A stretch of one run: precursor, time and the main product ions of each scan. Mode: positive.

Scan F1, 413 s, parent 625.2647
(393.9707;3) (413.9783;3) (455.9880;3) (475.9958;4) (477.9911;6) (540.0059;15) (552.2368;7) (553.2403;4) (558.0200;5) (579.2551;3) (581.2792;4) (622.0290;100) (623.0322;27) (625.2677;16).

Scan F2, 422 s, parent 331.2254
(91.0556;72) (92.0582;6) (134.1026;4) (227.0638;3) (240.2694;100) (241.2747;14).

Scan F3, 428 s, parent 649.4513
(137.0624;2) (193.0843;3) (197.0797;2) (237.1094;3) (319.2213;2) (323.1498;2) (647.3986;4) (649.4503;100).

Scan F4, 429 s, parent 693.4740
(123.0434;6) (123.0834;5) (137.0605;6) (137.1312;5) (193.0827;6) (209.1201;5) (235.1318;7) (237.1066;6) (255.1236;5) (307.1617;5) (323.1514;7) (385.1771;7) (481.2324;6) (693.4731;100).

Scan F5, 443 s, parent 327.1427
(77.0070;8) (109.0304;6) (109.1055;6) (123.0417;7) (157.0171;6) (163.0783;6) (181.0822;8) (184.2053;10) (186.2234;100) (257.1689;6) (267.1212;9) (325.1583;7).

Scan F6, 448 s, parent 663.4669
(121.0292;1) (123.0394;1) (137.0585;1) (193.0834;1) (197.0766;1) (237.1098;1) (293.0180;1) (295.1592;1) (311.1486;1) (323.1549;1) (376.3190;1) (661.3370;1) (661.4317;1) (663.4662;100).

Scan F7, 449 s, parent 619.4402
(331.9551;2) (351.9599;2) (393.9672;4) (413.9737;2) (415.9732;4) (455.9902;3) (457.9794;2) (475.9951;4) (477.9922;5) (478.9971;1) (540.0075;17) (541.0068;1) (558.0168;7) (619.4395;100).

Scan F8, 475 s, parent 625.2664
(465.2299;5) (466.2365;7) (477.9911;5) (493.2596;6) (521.2528;9) (537.2531;5) (538.2568;28) (539.2599;10) (540.0072;14) (565.2437;17) (566.2521;10) (622.0286;100) (623.0319;26) (625.2654;38).

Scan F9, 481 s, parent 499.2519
(123.0413;60) (137.0585;48) (179.0679;57) (179.1060;34) (181.0839;32) (193.0856;29) (195.1023;41) (197.0785;24) (209.0745;23) (235.1352;23) (237.1107;100) (283.1080;32) (295.1562;37) (497.2817;26).

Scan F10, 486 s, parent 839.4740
(158.9648;6) (251.1264;11) (365.1958;5) (383.2057;7) (479.2601;16) (497.2773;14) (498.2772;8) (553.2617;6) (593.3307;16) (594.3306;5) (611.3524;6) (725.4132;6) (837.4473;6) (839.4767;100).

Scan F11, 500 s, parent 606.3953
(97.0660;3) (123.0436;10) (177.1116;4) (197.0822;6) (200.9517;4) (237.1122;5) (285.1359;5) (293.1347;3) (311.1435;8) (323.1501;4) (333.1979;5) (603.3905;4) (603.4491;5) (606.3936;100).

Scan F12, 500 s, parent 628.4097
(123.0430;14) (137.0596;8) (139.0351;6) (181.0821;8) (211.0958;6) (223.0884;7) (237.1108;24) (295.1536;9) (309.1696;8) (323.1474;7) (327.1425;9) (351.1832;6) (625.4088;8) (628.4069;100).

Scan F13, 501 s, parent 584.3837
(123.0452;7) (137.0574;4) (181.0853;4) (191.0676;5) (193.0839;4) (209.0773;4) (237.1083;7) (265.1413;3) (269.1308;3) (279.1249;4) (295.1503;7) (311.1479;4) (581.3278;4) (584.3792;100).

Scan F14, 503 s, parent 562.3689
(95.0860;3) (123.0440;9) (137.0577;4) (195.1012;3) (209.0807;5) (223.0948;5) (267.1211;4) (277.1028;4) (295.1539;3) (309.1663;5) (559.1281;6) (559.3837;4) (560.1306;9) (562.3670;100).

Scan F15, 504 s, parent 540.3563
(123.0414;7) (165.0526;4) (181.0812;8) (195.0991;10) (205.0855;5) (209.0798;8) (237.1118;10) (251.1311;5) (279.1223;5) (293.1404;7) (295.1566;7) (351.1732;6) (538.2857;9) (540.3564;100).

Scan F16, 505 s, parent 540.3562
(177.0899;8) (181.0828;19) (195.0981;17) (197.0774;9) (209.0805;12) (223.0970;8) (237.1089;20) (251.1248;9) (267.1200;7) (282.2788;8) (295.1519;14) (351.1819;8) (537.2753;8) (540.3563;100).

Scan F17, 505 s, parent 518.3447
(90.9783;6) (123.0414;15) (137.0577;19) (163.0739;8) (179.0657;6) (181.0828;9) (197.0787;11) (211.0997;6) (233.1139;8) (237.1093;11) (255.1203;10) (457.2415;6) (515.3764;7) (518.3426;100).

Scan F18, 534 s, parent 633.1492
(123.0414;5) (137.0589;4) (193.0826;4) (195.0998;5) (197.0788;6) (197.1136;4) (237.1112;6) (283.1144;5) (295.1454;4) (301.0556;5) (345.1537;4) (631.3285;4) (631.3575;4) (633.1486;100).

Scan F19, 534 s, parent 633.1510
(123.0413;22) (137.0575;8) (181.0860;7) (195.0998;6) (197.0797;8) (209.0778;9) (237.1116;10) (253.1424;5) (255.1246;7) (269.1359;5) (295.1560;6) (329.1610;7) (631.3279;7) (633.1516;100).

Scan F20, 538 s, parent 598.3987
(123.0432;18) (181.0856;10) (195.0982;7) (223.0964;6) (235.1328;7) (237.1119;15) (251.1258;8) (267.1266;7) (295.1513;21) (309.1700;5) (311.1433;6) (321.1298;5) (351.1811;6) (598.3959;100).

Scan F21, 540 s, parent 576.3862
(123.0428;9) (137.0584;7) (177.0893;5) (181.0834;9) (193.0873;9) (195.0984;9) (197.0794;10) (211.0937;5) (223.0954;6) (255.1180;6) (295.1514;11) (311.1462;7) (352.1869;5) (576.3875;100).

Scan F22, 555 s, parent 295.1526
(90.9782;6) (109.1039;6) (123.0422;22) (137.0550;5) (179.0691;100) (181.0837;7) (195.0983;29) (235.0943;23) (235.1324;5) (237.1084;91) (238.1156;17) (293.1372;19) (293.1671;7) (295.1516;28).

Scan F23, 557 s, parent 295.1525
(90.9772;15) (121.0998;4) (123.0406;15) (179.0688;78) (180.0701;6) (181.0880;6) (195.0983;16) (235.0907;13) (236.0979;5) (237.1103;100) (238.1173;8) (293.1348;10) (293.1703;8) (295.1522;20).

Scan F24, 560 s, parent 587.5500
(123.0441;12) (137.0585;14) (181.0852;7) (184.8922;5) (195.0984;10) (197.0791;9) (209.0815;9) (237.1094;10) (283.1132;5) (295.1488;7) (311.1436;6) (341.1594;5) (585.2868;5) (587.5471;100).

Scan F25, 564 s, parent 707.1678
(123.0422;8) (181.0863;5) (193.0838;5) (197.0803;4) (211.0948;3) (237.1087;4) (239.1265;4) (291.1606;4) (295.1518;5) (351.1838;4) (361.0316;4) (705.3746;6) (705.4643;5) (707.1686;100).

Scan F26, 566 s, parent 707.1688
(123.0427;23) (137.0623;10) (181.0850;19) (197.0782;14) (209.0800;14) (237.1108;14) (251.1222;7) (255.1155;8) (295.1567;9) (311.1461;9) (351.1792;10) (367.1716;14) (705.3732;8) (707.1699;100).

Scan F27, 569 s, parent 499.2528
(123.0439;64) (137.0592;31) (179.0691;37) (193.0847;28) (195.0997;43) (197.0793;45) (221.1154;20) (223.0957;38) (237.1114;100) (251.1285;22) (295.1533;43) (369.1902;24) (497.2365;26) (499.2524;27).

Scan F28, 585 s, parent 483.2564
(123.0431;60) (137.0568;26) (179.0688;29) (181.0842;42) (195.1002;31) (209.0783;18) (223.0955;20) (237.1101;100) (293.1364;17) (295.1524;48) (351.1772;22) (353.1996;18) (481.2730;24) (483.2582;32).

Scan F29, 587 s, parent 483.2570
(123.0426;56) (137.0592;24) (179.0676;34) (181.0831;41) (193.0844;38) (195.1003;34) (209.0798;27) (209.1148;22) (223.0956;32) (235.1315;33) (237.1110;100) (251.1274;34) (295.1534;59) (483.2550;26).

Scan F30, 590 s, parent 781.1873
(123.0440;9) (137.0587;9) (181.0828;5) (195.0998;5) (197.0762;8) (216.9230;6) (226.9506;5) (237.1095;5) (255.1207;5) (267.1220;4) (311.1446;6) (381.1899;5) (425.2151;5) (781.1875;100).

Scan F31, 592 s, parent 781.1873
(123.0421;21) (179.0683;11) (181.0871;15) (195.0997;10) (216.9224;8) (237.1108;23) (271.1161;10) (295.1533;9) (311.1495;11) (381.1906;11) (385.1842;9) (425.2136;7) (439.2249;8) (781.1870;100).

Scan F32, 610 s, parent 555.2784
(123.0421;95) (179.0680;41) (181.0847;58) (195.1010;53) (197.0788;38) (209.0776;45) (211.0961;25) (237.1110;100) (251.1253;63) (267.1196;25) (295.1536;49) (311.1469;35) (425.2162;24) (553.3000;37).

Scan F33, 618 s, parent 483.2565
(123.0419;56) (137.0566;25) (179.0694;34) (181.0838;48) (193.0845;20) (195.1007;53) (223.0963;24) (235.1294;27) (237.1101;100) (251.1278;26) (295.1509;55) (481.2454;26) (481.2755;25) (483.2582;26).

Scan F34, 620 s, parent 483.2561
(123.0423;66) (179.0686;41) (181.0836;51) (193.0843;28) (195.1023;38) (209.0765;26) (223.0952;25) (235.1320;31) (237.1092;100) (251.1265;23) (253.1424;22) (295.1508;76) (481.2703;29) (483.2598;35).

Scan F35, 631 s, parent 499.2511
(123.0421;93) (137.0594;38) (158.9647;49) (179.0693;52) (181.0842;77) (195.0994;70) (209.0775;31) (235.1295;41) (237.1100;100) (251.1255;76) (295.1531;46) (309.1680;49) (311.1476;41) (497.2756;37).

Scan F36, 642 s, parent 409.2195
(123.0428;28) (177.0885;19) (179.0682;70) (195.0991;30) (209.0778;18) (221.1175;16) (223.0941;27) (237.1106;100) (293.1386;16) (295.1516;17) (349.1650;19) (351.1778;46) (407.2079;19) (409.2190;45).

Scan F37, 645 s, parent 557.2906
(123.0426;100) (137.0576;34) (158.9656;34) (179.0684;42) (181.0834;73) (193.0826;36) (195.1000;58) (226.9527;47) (237.1127;86) (295.1515;68) (311.1478;51) (351.1778;33) (369.1888;33) (555.3094;46).

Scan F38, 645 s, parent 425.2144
(121.0628;16) (123.0429;48) (137.0582;18) (151.0746;18) (179.0684;52) (181.0840;24) (193.0833;27) (195.0993;50) (235.1305;32) (237.1097;100) (238.1153;19) (253.1413;13) (295.1518;36) (425.2142;28).

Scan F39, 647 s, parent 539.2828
(123.0424;72) (179.0682;28) (181.0842;59) (193.0844;35) (195.0999;67) (235.1303;59) (237.1081;100) (251.1272;37) (293.1361;30) (293.1715;28) (295.1527;63) (311.1475;27) (353.1963;28) (539.2888;37).

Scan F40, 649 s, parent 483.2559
(123.0414;56) (179.0674;46) (181.0836;45) (193.0839;22) (195.1002;54) (209.0787;35) (235.1305;25) (237.1104;100) (251.1275;38) (295.1528;56) (353.1919;23) (481.2420;32) (481.2723;25) (483.2583;29).

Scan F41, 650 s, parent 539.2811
(123.0433;91) (179.0711;33) (181.0842;75) (193.0845;47) (195.0994;55) (200.9527;37) (223.0947;39) (235.1337;35) (237.1099;100) (251.1251;39) (293.1353;40) (295.1528;66) (353.1948;36) (537.2639;33).

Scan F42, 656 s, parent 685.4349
(123.0410;5) (181.0844;6) (193.0833;4) (195.0986;5) (197.0804;4) (223.0942;3) (226.9537;4) (237.1091;6) (255.1209;4) (293.1371;4) (323.1463;4) (381.1886;4) (385.1865;4) (685.4356;100).

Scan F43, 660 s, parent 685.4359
(123.0419;3) (137.0591;3) (181.0840;3) (195.1020;1) (197.0812;1) (209.0790;2) (235.1331;1) (237.1110;3) (295.1492;3) (311.1469;2) (323.1442;2) (381.1905;1) (385.1846;1) (685.4357;100).

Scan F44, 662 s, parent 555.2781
(123.0420;100) (179.0686;40) (181.0839;71) (193.0832;49) (195.0997;68) (197.0800;56) (237.1111;91) (251.1267;48) (253.1045;44) (295.1506;44) (309.1676;31) (311.1473;44) (351.1768;31) (553.2896;36).

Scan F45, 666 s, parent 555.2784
(123.0420;100) (179.0691;33) (181.0816;51) (193.0840;34) (195.0980;48) (197.0802;34) (235.1321;32) (237.1107;73) (251.1232;44) (255.1206;31) (295.1528;62) (309.1677;33) (311.1457;48) (553.2978;31).

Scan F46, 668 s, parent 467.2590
(123.0425;75) (179.0699;39) (181.0851;29) (193.0844;33) (195.1011;51) (223.0946;44) (235.1306;38) (237.1103;100) (251.1261;29) (277.1417;30) (279.1589;26) (295.1509;64) (465.2426;51) (467.2635;49).

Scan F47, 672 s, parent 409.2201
(123.0428;28) (177.0912;19) (179.0692;72) (179.1042;17) (195.0999;42) (223.0939;33) (237.1099;100) (238.1162;17) (277.1443;18) (291.1537;17) (293.1378;19) (351.1792;33) (407.2034;30) (409.2200;41).

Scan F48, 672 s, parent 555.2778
(123.0426;85) (137.0572;39) (181.0865;54) (193.0833;40) (195.1002;47) (197.0772;31) (209.0783;38) (235.1329;33) (237.1104;100) (251.1248;44) (293.1341;31) (295.1523;58) (311.1461;39) (553.2894;32).

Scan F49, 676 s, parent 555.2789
(123.0424;55) (137.0577;26) (158.9649;28) (181.0840;56) (193.0840;24) (195.0996;36) (223.0955;24) (226.9500;23) (235.1329;29) (237.1107;100) (251.1248;38) (295.1543;29) (311.1490;26) (553.2950;31).

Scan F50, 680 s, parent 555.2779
(123.0419;84) (137.0587;38) (181.0855;76) (193.0847;52) (195.1004;71) (197.0790;50) (209.0789;54) (226.9535;35) (235.1304;54) (237.1118;100) (251.1260;36) (295.1511;72) (309.1684;37) (311.1474;51).

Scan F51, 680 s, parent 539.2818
(123.0427;20) (177.0891;10) (181.0842;15) (193.0847;12) (195.0985;22) (235.1304;11) (237.1115;31) (251.1270;11) (281.2944;15) (282.2809;100) (283.2839;21) (295.1520;26) (299.3060;18) (353.1941;12).

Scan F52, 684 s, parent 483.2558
(123.0422;62) (137.0575;26) (177.0888;31) (179.0681;27) (181.0839;40) (193.0836;32) (195.0997;32) (197.0786;28) (209.0783;22) (235.1298;34) (237.1107;100) (251.1266;27) (295.1518;60) (481.2777;25).

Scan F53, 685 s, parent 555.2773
(123.0427;95) (137.0592;35) (181.0854;60) (193.0853;39) (195.0996;71) (197.0781;34) (209.0770;34) (226.9537;41) (237.1099;100) (251.1260;56) (295.1513;64) (309.1680;34) (311.1487;43) (553.2880;31).

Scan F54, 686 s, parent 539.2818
(123.0424;62) (137.0582;23) (181.0848;40) (193.0829;22) (195.1008;36) (200.9529;24) (235.1311;25) (237.1102;67) (251.1255;23) (282.2803;100) (295.1516;65) (299.3046;22) (537.2645;23) (539.2842;33).

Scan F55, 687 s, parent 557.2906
(123.0419;72) (137.0578;36) (158.9653;35) (179.0676;48) (181.0842;100) (195.0997;69) (223.0955;45) (235.1316;44) (237.1104;96) (251.1261;60) (295.1529;56) (311.1476;63) (555.2770;43) (557.2875;51).

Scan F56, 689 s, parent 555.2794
(123.0427;65) (137.0591;31) (179.0690;31) (181.0840;75) (193.0854;42) (195.1000;47) (197.0795;35) (209.0799;33) (235.1321;35) (237.1095;100) (251.1262;50) (295.1538;84) (311.1472;36) (365.1924;28).

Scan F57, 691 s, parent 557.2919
(123.0422;58) (137.0574;36) (158.9640;39) (181.0830;91) (195.0999;81) (197.0783;40) (226.9530;29) (235.1293;33) (237.1113;100) (251.1245;39) (295.1505;55) (311.1502;36) (555.2853;30) (557.2913;30).

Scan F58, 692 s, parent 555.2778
(123.0434;100) (158.9642;41) (163.0734;40) (181.0838;75) (195.0997;58) (197.0786;41) (226.9499;41) (235.1307;40) (237.1103;98) (251.1252;70) (295.1518;78) (311.1452;49) (553.2880;42) (555.2828;53).

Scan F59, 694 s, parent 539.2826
(123.0421;74) (181.0857;51) (193.0850;41) (195.1006;50) (223.0951;45) (235.1317;39) (237.1102;100) (251.1263;47) (282.2800;77) (293.1406;29) (295.1528;66) (351.1806;38) (537.2668;36) (539.2835;32).

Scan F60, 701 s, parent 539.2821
(123.0415;51) (137.0579;35) (179.0696;37) (181.0849;77) (195.1017;49) (200.9515;35) (223.0936;30) (237.1086;100) (251.1255;38) (282.2814;42) (293.1373;32) (295.1558;44) (537.2582;31) (539.2777;27).

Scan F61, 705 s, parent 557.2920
(123.0428;79) (158.9662;28) (181.0838;65) (193.0849;31) (195.0998;43) (197.0779;36) (223.0945;30) (226.9512;33) (237.1100;100) (251.1228;34) (295.1518;62) (311.1464;43) (555.2785;28) (557.2927;31).

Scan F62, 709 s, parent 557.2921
(123.0422;68) (158.9650;33) (181.0848;87) (195.0994;76) (197.0793;38) (209.0783;41) (223.0956;32) (237.1098;100) (251.1268;35) (295.1523;68) (309.1686;44) (311.1478;56) (555.2778;42) (557.2976;41).

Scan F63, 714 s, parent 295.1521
(90.9784;29) (123.0427;17) (137.0574;5) (158.9648;13) (179.0684;87) (180.0717;8) (181.0804;4) (195.1004;25) (235.0935;24) (235.1294;8) (237.1098;100) (238.1136;13) (293.1347;9) (295.1540;16).

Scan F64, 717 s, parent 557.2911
(123.0417;89) (137.0581;60) (181.0845;63) (195.0988;100) (197.0789;66) (209.0783;39) (226.9513;62) (237.1107;78) (251.1250;45) (255.1204;41) (295.1518;73) (311.1480;68) (555.2737;44) (557.2943;51).

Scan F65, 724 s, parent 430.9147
(90.9778;79) (123.0419;24) (137.0570;10) (158.9640;100) (180.1070;12) (209.0791;12) (211.0936;10) (223.0914;10) (226.9528;39) (283.1227;9) (295.1529;9) (375.2175;14) (429.2766;11) (429.3173;15).

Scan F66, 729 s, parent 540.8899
(64.9790;10) (123.0401;6) (137.0573;7) (158.9633;9) (177.0891;5) (179.0742;6) (184.8873;7) (193.0821;10) (195.1020;9) (200.9532;100) (209.0787;8) (223.0904;8) (237.1104;16) (539.2717;6).

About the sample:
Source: Ceratotherium simum simum
Acquired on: maXis
Study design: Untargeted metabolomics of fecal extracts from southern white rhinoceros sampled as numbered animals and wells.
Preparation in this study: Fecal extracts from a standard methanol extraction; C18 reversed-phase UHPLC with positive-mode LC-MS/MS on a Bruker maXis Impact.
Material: feces
Extract: methanol
Method: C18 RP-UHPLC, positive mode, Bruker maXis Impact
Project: SD Zoo - TheWilds - Maxis
Tags: Rhino, fecal
